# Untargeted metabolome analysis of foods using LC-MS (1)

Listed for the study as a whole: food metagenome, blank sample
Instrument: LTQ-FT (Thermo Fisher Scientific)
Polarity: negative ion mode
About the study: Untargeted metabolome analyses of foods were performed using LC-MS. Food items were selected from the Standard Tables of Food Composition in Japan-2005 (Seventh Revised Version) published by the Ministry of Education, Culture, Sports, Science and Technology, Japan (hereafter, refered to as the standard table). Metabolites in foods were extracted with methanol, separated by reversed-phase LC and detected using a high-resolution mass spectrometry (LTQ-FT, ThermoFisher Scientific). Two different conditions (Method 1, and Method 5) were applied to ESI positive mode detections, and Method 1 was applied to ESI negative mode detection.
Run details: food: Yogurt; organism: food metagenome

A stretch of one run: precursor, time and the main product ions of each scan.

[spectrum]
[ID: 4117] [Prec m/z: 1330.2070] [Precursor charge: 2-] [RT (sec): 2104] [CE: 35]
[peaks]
892.465 31
1255.458 48
1277.129 119
1277.771 106
1286.340 111
1290.713 150
1299.434 999
1308.385 585
1312.009 43
1312.781 173

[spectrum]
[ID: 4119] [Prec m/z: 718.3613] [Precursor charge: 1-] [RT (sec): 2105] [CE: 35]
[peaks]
545.437 125
589.338 61
630.442 39
674.392 999
700.407 31

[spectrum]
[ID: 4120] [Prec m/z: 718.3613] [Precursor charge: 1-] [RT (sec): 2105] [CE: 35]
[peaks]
545.397 95
589.343 74
674.406 999
675.382 296
700.348 31

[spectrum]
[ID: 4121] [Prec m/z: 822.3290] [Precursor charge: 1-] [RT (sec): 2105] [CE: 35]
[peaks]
340.283 107
469.347 41
551.461 66
565.365 48
595.333 973
596.366 253
724.393 999
725.444 311

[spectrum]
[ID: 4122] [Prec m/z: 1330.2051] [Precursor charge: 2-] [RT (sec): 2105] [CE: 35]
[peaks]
1264.724 39
1268.858 42
1277.845 259
1286.664 139
1290.865 113
1299.233 353
1299.837 999
1308.219 169
1308.909 622
1312.555 101
1313.392 168
1749.746 35

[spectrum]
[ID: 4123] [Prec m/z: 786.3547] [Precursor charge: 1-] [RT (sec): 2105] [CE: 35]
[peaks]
469.336 71
584.473 41
609.495 50
612.423 53
627.349 46
639.356 69
641.424 127
657.498 148
671.425 377
721.499 83
733.397 118
738.402 675
739.433 60
744.485 60
750.400 148
751.390 153
756.398 999
768.426 901
769.425 405

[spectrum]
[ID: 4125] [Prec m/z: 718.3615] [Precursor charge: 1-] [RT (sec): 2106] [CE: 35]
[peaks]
545.364 93
546.396 35
589.319 71
674.412 999
675.401 303

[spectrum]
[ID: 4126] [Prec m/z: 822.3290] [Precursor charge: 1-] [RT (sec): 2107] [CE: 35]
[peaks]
340.274 116
469.355 54
551.487 72
565.295 44
595.304 919
596.313 275
724.358 999
725.507 306

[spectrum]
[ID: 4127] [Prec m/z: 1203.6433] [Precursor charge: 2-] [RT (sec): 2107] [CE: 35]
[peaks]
1150.915 201
1159.833 155
1163.844 41
1172.909 941
1173.731 38
1181.870 999
1185.775 35
1186.491 43
1980.880 410

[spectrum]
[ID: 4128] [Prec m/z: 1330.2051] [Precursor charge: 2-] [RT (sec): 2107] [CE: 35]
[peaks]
852.625 31
947.221 31
1255.543 40
1277.597 225
1278.375 36
1286.531 136
1290.531 83
1291.393 92
1299.148 321
1299.850 999
1307.995 53
1308.639 767
1312.529 165
1313.337 162
1749.781 33

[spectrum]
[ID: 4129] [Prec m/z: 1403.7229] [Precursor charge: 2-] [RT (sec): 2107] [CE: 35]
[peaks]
1039.587 31
1318.657 34
1328.693 41
1340.924 210
1342.131 54
1349.832 120
1350.875 209
1359.747 105
1362.945 302
1364.058 118
1364.780 30
1371.885 239
1372.852 999
1373.829 33
1381.781 692
1385.991 209
1386.786 58
1705.731 38
1749.637 50

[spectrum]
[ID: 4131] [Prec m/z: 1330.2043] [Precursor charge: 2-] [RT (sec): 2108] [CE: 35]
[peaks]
892.475 34
1255.097 34
1268.677 49
1277.201 246
1286.220 122
1290.596 177
1299.243 999
1308.239 639
1312.649 200
1705.734 31
1749.659 51
1982.864 35

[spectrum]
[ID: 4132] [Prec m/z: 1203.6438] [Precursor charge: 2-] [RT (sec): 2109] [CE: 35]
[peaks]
1150.543 89
1151.240 105
1159.843 130
1163.920 41
1172.889 961
1173.769 43
1181.885 999
1186.425 62

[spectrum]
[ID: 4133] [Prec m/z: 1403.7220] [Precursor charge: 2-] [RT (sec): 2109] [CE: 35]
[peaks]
797.531 37
1039.529 58
1318.776 53
1327.763 38
1328.903 37
1340.725 145
1341.346 111
1342.121 44
1349.873 217
1351.002 270
1354.078 38
1359.673 99
1360.287 43
1362.912 308
1364.017 167
1372.116 407
1372.957 999
1373.838 56
1381.873 825
1386.063 250
1386.782 87
1749.776 47

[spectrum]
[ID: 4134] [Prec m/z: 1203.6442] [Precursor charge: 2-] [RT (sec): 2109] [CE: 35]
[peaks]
1023.579 38
1150.702 180
1159.664 146
1163.927 33
1172.694 916
1181.600 999
1185.887 72
1994.518 61

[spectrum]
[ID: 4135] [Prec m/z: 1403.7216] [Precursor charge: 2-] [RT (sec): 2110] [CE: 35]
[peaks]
797.631 42
1319.022 38
1327.981 37
1329.069 39
1332.448 42
1341.153 204
1342.179 37
1350.096 133
1351.195 233
1360.101 134
1363.252 363
1364.555 101
1371.778 112
1372.570 548
1373.303 999
1374.250 34
1381.578 170
1382.300 571
1386.032 120
1386.783 155
1749.709 45
1750.804 37

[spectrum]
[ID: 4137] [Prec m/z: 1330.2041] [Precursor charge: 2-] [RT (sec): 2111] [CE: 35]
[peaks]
1255.199 31
1268.437 56
1277.135 220
1286.090 85
1290.490 127
1299.286 999
1308.191 543
1312.550 202
1705.834 32
1749.702 31

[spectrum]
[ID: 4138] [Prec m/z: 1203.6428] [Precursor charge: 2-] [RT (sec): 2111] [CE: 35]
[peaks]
1150.876 167
1159.972 132
1164.316 30
1172.577 413
1173.186 442
1181.882 999
1185.918 57
1992.472 50

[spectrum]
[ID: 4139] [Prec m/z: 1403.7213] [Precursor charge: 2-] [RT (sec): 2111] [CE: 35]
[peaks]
797.552 48
1340.829 166
1341.924 60
1349.794 134
1350.869 232
1354.047 43
1359.862 126
1362.692 158
1363.332 121
1364.336 142
1371.940 244
1372.840 999
1373.870 48
1381.847 689
1386.081 190
1386.897 37
1749.613 42

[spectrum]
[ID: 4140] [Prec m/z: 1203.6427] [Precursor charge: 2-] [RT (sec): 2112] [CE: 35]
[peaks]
1023.606 35
1150.665 185
1159.773 147
1163.901 37
1172.690 945
1181.644 999
1185.868 82
1365.615 32

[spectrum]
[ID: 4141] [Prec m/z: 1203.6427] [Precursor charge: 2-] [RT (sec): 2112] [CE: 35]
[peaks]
1129.312 32
1150.983 185
1151.832 57
1159.686 50
1160.340 81
1164.271 37
1172.997 999
1173.846 170
1181.639 432
1182.258 822
1186.288 86

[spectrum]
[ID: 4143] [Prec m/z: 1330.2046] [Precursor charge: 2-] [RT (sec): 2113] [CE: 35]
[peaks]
1268.377 46
1277.204 213
1286.123 107
1290.561 188
1299.225 999
1308.206 561
1312.061 88
1312.692 155
1749.820 44
1997.300 72

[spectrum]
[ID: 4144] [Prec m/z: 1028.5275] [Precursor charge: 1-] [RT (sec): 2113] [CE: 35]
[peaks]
913.563 74
931.459 30
948.435 39
949.579 68
966.516 136
975.451 40
984.543 38
992.654 89
993.493 342
1010.470 999
1011.508 109

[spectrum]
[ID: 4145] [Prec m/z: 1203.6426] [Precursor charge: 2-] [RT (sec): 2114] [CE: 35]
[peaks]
1023.519 33
1129.012 45
1150.651 191
1159.624 149
1172.677 999
1181.600 943
1185.860 81
1321.607 31
1996.243 430

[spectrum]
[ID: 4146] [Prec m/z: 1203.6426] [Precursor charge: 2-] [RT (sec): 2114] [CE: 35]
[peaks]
1023.460 39
1129.382 40
1138.527 37
1150.998 186
1151.785 49
1160.184 198
1163.963 42
1164.884 30
1172.628 443
1173.345 999
1181.675 714
1182.311 931
1185.694 35
1186.399 74

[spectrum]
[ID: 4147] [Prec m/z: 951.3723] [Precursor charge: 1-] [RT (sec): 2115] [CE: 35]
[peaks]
706.405 52
724.412 327
725.412 103
823.457 64
824.618 32
835.428 214
836.462 80
853.416 999
854.418 311
933.371 583
934.421 221

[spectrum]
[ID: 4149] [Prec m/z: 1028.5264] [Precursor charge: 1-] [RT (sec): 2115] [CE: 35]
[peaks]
913.499 62
948.502 41
949.529 66
966.558 130
975.417 54
984.730 34
992.414 62
993.520 323
1010.541 999
1011.479 74

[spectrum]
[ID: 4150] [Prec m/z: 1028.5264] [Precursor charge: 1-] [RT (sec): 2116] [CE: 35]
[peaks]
913.606 68
914.530 33
931.479 34
949.573 81
950.575 35
966.561 127
967.577 73
975.501 52
976.470 39
984.577 34
992.714 91
993.551 327
994.520 200
1010.523 999
1011.499 663
1012.550 60

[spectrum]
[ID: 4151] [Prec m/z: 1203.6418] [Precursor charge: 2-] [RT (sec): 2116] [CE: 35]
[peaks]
1023.692 31
1129.078 31
1150.950 148
1151.714 40
1159.539 70
1160.151 57
1164.067 48
1172.953 900
1173.675 246
1181.919 999
1182.710 192
1185.997 33
1186.714 63

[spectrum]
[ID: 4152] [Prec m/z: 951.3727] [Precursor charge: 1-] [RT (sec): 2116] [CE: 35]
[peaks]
706.336 72
707.311 70
724.394 330
725.475 288
823.440 48
824.493 38
835.381 202
836.490 162
853.447 999
854.422 827
933.379 588
934.376 528

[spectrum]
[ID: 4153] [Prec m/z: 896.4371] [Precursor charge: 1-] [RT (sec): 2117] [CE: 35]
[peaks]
522.457 37
751.528 84
763.436 43
764.464 75
781.403 218
798.443 44
830.470 51
848.481 337
849.373 45
860.482 136
861.486 42
866.511 297
878.503 999
879.402 326

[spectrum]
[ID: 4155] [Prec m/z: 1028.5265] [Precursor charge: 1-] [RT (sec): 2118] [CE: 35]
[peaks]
913.523 86
931.557 31
948.478 36
949.582 71
966.534 152
975.452 67
992.507 69
993.486 358
1010.512 999
1011.462 98

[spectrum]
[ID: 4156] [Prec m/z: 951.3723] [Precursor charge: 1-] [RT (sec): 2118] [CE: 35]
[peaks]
706.438 62
724.431 360
823.461 79
835.392 210
853.409 999
933.376 640

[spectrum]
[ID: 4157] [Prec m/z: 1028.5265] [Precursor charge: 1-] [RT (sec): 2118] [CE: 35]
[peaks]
913.638 64
914.519 36
931.527 31
949.548 79
950.574 39
966.527 116
967.540 73
975.448 46
976.462 35
984.594 30
992.617 70
993.532 303
994.521 196
1010.530 999
1011.536 670
1012.535 55

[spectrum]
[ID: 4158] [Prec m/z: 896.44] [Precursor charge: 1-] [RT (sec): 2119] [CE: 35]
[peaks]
522.322 35
751.533 91
764.483 51
781.398 210
830.479 58
848.444 360
849.467 55
860.448 140
861.446 47
866.551 300
878.483 999
879.406 280

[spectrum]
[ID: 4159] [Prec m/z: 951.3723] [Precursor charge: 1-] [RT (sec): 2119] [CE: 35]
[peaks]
706.416 63
724.433 319
725.470 96
823.449 50
835.416 207
836.497 70
853.421 999
854.511 338
933.361 546
934.438 226

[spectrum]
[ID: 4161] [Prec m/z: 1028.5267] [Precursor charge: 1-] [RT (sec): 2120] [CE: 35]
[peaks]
913.548 72
914.562 35
949.529 89
950.528 46
966.523 120
967.513 77
975.486 71
976.504 50
984.561 39
992.500 62
993.533 379
994.577 224
1010.514 999
1011.505 754
1012.451 54

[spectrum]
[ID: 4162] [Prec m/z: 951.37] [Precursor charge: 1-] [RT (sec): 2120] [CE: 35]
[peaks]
706.396 66
724.385 351
823.566 73
835.440 224
853.508 999
933.355 709

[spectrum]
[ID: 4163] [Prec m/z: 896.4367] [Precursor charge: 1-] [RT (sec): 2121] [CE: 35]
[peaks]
522.437 41
751.482 92
763.423 39
764.390 84
781.460 223
830.430 58
848.430 353
849.447 56
860.464 136
861.481 73
866.529 282
878.444 999
879.417 295

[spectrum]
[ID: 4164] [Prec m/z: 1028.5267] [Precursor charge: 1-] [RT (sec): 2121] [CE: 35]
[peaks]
914.516 33
915.624 74
933.504 41
950.493 65
951.603 68
967.448 46
968.537 122
977.557 48
986.462 53
994.657 218
995.572 368
1011.720 355
1012.569 999
1013.602 80

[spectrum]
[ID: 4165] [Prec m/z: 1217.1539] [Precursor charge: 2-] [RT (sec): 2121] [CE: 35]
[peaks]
737.521 98
756.434 85
871.911 102
1050.667 102
1127.410 457
1129.609 130
1143.124 106
1173.271 185
1192.260 117
1194.386 122
1195.269 999
1199.252 295
1200.498 87
1201.986 88
1203.218 129
1302.362 113
1347.917 92
1623.427 87
1945.888 72
1946.781 548
1973.031 91
1978.369 638

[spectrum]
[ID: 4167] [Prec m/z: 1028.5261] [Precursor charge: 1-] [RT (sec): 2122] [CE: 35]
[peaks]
914.578 61
949.534 35
950.552 60
967.560 114
968.582 31
976.531 56
993.538 72
994.553 305
995.540 71
1011.490 999
1012.512 283

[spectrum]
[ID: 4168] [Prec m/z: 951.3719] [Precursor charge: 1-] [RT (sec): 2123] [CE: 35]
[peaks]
694.429 36
706.328 57
724.467 388
823.501 88
835.372 230
853.415 999
920.386 36
933.376 666

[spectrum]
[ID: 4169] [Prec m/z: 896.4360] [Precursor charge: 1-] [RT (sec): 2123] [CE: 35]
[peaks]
522.379 32
654.394 33
751.531 67
752.499 38
764.482 94
765.466 33
781.429 170
782.552 102
830.521 41
831.571 46
848.467 296
849.474 196
860.500 126
861.469 107
866.498 255
867.587 134
878.459 999
879.469 822
880.410 162

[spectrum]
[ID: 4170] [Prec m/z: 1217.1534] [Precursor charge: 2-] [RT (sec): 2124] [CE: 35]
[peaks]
1071.860 51
1087.715 39
1136.159 76
1173.143 37
1192.112 74
1194.956 103
1196.389 64
1198.741 41
1200.833 31
1202.095 112
1977.626 999

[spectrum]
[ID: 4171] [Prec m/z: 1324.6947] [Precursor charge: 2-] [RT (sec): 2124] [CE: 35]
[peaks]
1139.557 82
1140.555 83
1151.503 75
1152.960 114
1153.697 66
1160.640 130
1161.721 76
1181.193 80
1203.073 144
1203.811 108
1204.699 67
1211.889 247
1212.765 101
1225.109 261
1225.953 72
1233.963 81
1234.584 164
1271.295 62
1280.431 64
1292.995 267
1302.273 438
1997.676 999

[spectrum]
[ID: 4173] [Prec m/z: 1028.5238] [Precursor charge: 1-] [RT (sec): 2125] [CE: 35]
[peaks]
914.612 73
915.625 46
933.520 33
949.647 42
950.513 62
951.601 59
967.589 92
968.528 109
976.483 34
977.516 63
985.413 39
993.715 100
994.588 373
995.534 280
1011.502 999
1012.509 901
1013.581 92

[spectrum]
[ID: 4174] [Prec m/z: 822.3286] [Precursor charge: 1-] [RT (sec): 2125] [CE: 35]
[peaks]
340.248 115
469.352 61
500.339 33
521.441 34
551.391 94
565.441 64
595.285 992
675.377 35
724.328 999

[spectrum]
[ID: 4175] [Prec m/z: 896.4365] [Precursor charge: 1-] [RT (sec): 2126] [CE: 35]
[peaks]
522.282 39
636.448 30
654.339 31
751.469 63
752.503 61
763.692 53
764.518 73
765.545 40
781.474 203
782.605 89
830.485 51
831.485 47
848.472 280
849.478 220
860.454 144
861.524 149
866.506 274
867.497 133
878.484 999
879.479 771
880.443 156

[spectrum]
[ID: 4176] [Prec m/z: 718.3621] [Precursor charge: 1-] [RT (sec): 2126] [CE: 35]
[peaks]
545.339 100
589.406 65
630.436 41
674.370 999

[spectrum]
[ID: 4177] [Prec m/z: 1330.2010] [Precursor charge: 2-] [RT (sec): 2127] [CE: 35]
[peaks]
892.618 57
1248.841 32
1255.426 101
1268.754 67
1277.426 361
1286.160 84
1286.828 68
1290.413 110
1291.237 81
1299.225 999
1299.903 706
1308.379 877
1311.986 30
1312.845 312
1705.845 56
1749.694 43

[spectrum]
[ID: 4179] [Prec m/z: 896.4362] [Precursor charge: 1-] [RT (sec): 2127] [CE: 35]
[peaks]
522.386 42
654.314 33
751.543 65
752.526 34
763.605 38
764.470 71
781.479 188
782.550 91
830.475 55
831.467 33
848.483 276
849.509 189
860.505 130
861.481 111
866.537 254
867.504 105
878.516 999
879.437 727
880.420 142

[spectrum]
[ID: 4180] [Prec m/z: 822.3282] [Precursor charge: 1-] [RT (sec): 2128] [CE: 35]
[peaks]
340.330 100
469.352 60
521.473 38
551.344 72
565.443 59
595.313 977
724.363 999

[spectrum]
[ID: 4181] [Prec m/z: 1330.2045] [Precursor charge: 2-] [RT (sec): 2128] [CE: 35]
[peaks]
1255.304 31
1269.023 37
1277.341 181
1286.186 67
1286.903 30
1290.512 96
1291.276 37
1299.425 999
1308.385 547
1312.102 56
1312.822 152
1749.723 30

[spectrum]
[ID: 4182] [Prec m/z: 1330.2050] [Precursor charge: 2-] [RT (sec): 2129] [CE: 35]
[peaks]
852.621 32
1277.534 230
1278.331 38
1286.097 55
1286.718 77
1290.858 137
1299.517 999
1300.363 159
1308.128 266
1308.754 519
1312.568 155
1313.348 153
1749.627 30

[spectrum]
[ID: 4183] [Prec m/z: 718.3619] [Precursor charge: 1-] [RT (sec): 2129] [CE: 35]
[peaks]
545.482 125
589.438 62
630.470 31
674.399 999

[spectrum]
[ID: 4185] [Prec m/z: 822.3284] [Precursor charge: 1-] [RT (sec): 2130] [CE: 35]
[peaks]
340.276 128
469.240 53
500.378 31
551.322 76
565.319 51
595.343 999
724.346 888

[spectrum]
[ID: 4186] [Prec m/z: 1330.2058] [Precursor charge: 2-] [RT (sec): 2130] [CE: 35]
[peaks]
1255.169 30
1268.917 31
1277.347 199
1286.406 102
1290.123 42
1290.885 72
1299.416 999
1308.361 613
1312.434 157
1313.208 72
1749.753 34
1994.444 42

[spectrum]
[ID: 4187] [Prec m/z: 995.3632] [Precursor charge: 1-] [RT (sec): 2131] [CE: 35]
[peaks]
653.427 53
750.318 99
751.425 60
768.429 217
861.432 45
867.314 45
875.353 34
878.882 33
879.484 376
897.365 999
905.157 47
951.600 74
977.348 672

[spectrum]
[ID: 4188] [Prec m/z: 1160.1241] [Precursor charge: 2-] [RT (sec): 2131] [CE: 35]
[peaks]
1107.355 124
1116.362 130
1129.423 714
1138.320 999
1142.553 47
1969.655 35
